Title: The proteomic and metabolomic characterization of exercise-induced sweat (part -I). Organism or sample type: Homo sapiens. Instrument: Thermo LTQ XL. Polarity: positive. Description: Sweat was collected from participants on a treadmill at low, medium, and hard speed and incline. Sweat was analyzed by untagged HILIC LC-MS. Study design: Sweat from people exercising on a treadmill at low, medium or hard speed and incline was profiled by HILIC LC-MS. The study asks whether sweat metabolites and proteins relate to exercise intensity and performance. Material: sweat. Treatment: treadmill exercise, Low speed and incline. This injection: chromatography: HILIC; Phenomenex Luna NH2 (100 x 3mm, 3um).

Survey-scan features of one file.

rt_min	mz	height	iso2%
10.39	186.866	2.1e5	-
10.43	75.100	1.4e5	-
10.48	105.042	3.5e5	-
10.54	186.878	2.2e5	-
10.55	195.122	1.6e5	-
10.59	167.013	8.4e6	-
10.60	116.071	1.6e5	-
10.60	195.122	1.3e5	-
10.60	84.959	2.5e5	-
10.60	208.039	1.8e5	-
10.61	102.034	2.6e5	-
10.61	185.023	2.3e5	-
10.61	125.986	3.1e6	-
10.61	255.944	6.9e5	-
10.61	168.016	4.6e5	-
10.61	186.875	2.1e5	-
10.61	81.520	1.6e5	-
10.62	213.018	5.4e5	-
10.62	115.086	2.2e5	-
10.63	171.991	3.8e5	-
10.67	115.086	4.3e5	-
10.68	61.039	1.9e5	-
10.69	139.119	6.0e5	-
10.70	102.034	2.2e5	-
10.72	186.872	1.8e5	-
10.73	185.023	1.9e5	-
10.74	186.869	2.6e5	-
10.77	90.055	6.7e5	-
10.78	186.879	2.5e5	-
10.78	84.959	2.0e5	-
10.78	76.039	1.3e5	-
10.78	208.038	1.7e5	-
10.80	186.888	1.6e5	-
10.81	75.099	1.7e5	-
10.82	76.039	1.9e5	-
10.83	74.060	2.3e5	-
10.83	139.119	2.1e5	-
10.92	186.869	1.8e5	-
10.92	74.060	1.8e5	-
10.93	213.018	2.0e5	-
10.93	255.944	1.6e5	-
10.97	171.992	1.5e5	-
10.97	168.016	1.7e5	-
10.98	116.070	2.7e5	-
11.05	76.039	2.0e5	-
11.05	75.100	1.3e5	-
11.08	73.076	1.7e5	-
11.08	83.060	1.8e5	-
11.13	74.060	2.5e5	-
11.18	115.086	3.5e5	-
11.24	124.100	1.6e5	-
11.26	74.060	1.9e5	-
11.27	83.060	1.6e5	-
11.27	186.848	1.6e5	-
11.29	76.039	2.0e5	-
11.32	115.087	3.7e5	-
11.35	116.070	2.1e5	-
11.37	186.869	2.0e5	-
11.38	171.149	1.5e5	-
11.39	115.086	1.3e5	-
11.45	115.086	2.4e5	-
11.47	74.060	2.0e5	-
11.49	61.039	3.0e5	-
11.50	74.060	2.2e5	-
11.52	125.986	1.8e5	-
11.56	83.060	2.1e5	-
11.57	186.877	2.4e5	-
11.57	74.060	1.7e5	-
11.58	115.086	1.9e5	-
11.60	94.062	2.7e5	-
11.63	61.039	2.7e5	-
11.64	73.076	2.0e5	-
11.68	74.060	1.8e5	-
11.70	83.060	1.9e5	-
11.72	115.086	2.1e5	-
11.72	61.039	2.0e5	-
11.77	83.060	2.1e5	-
11.79	90.055	3.6e6	-
11.79	132.102	1.7e6	-
11.79	118.086	1.1e6	-
11.79	72.080	1.9e5	-
11.80	139.119	1.1e6	-
11.80	76.039	8.2e5	-
11.80	124.100	4.8e5	-
11.80	86.096	2.0e5	-
11.81	166.086	1.8e5	-
11.81	167.013	2.2e5	-
11.81	92.110	1.3e5	-
11.82	91.052	2.7e5	-
11.82	122.084	6.3e5	-
11.82	94.062	4.2e5	-
11.83	74.060	2.0e5	-
11.86	91.052	1.9e5	-
11.87	186.877	2.3e5	-
11.90	167.013	2.0e5	-
11.90	83.060	2.3e5	-
11.91	86.096	1.3e5	-
11.91	124.100	1.7e5	-
11.94	74.060	1.9e5	-
11.94	186.861	2.1e5	-
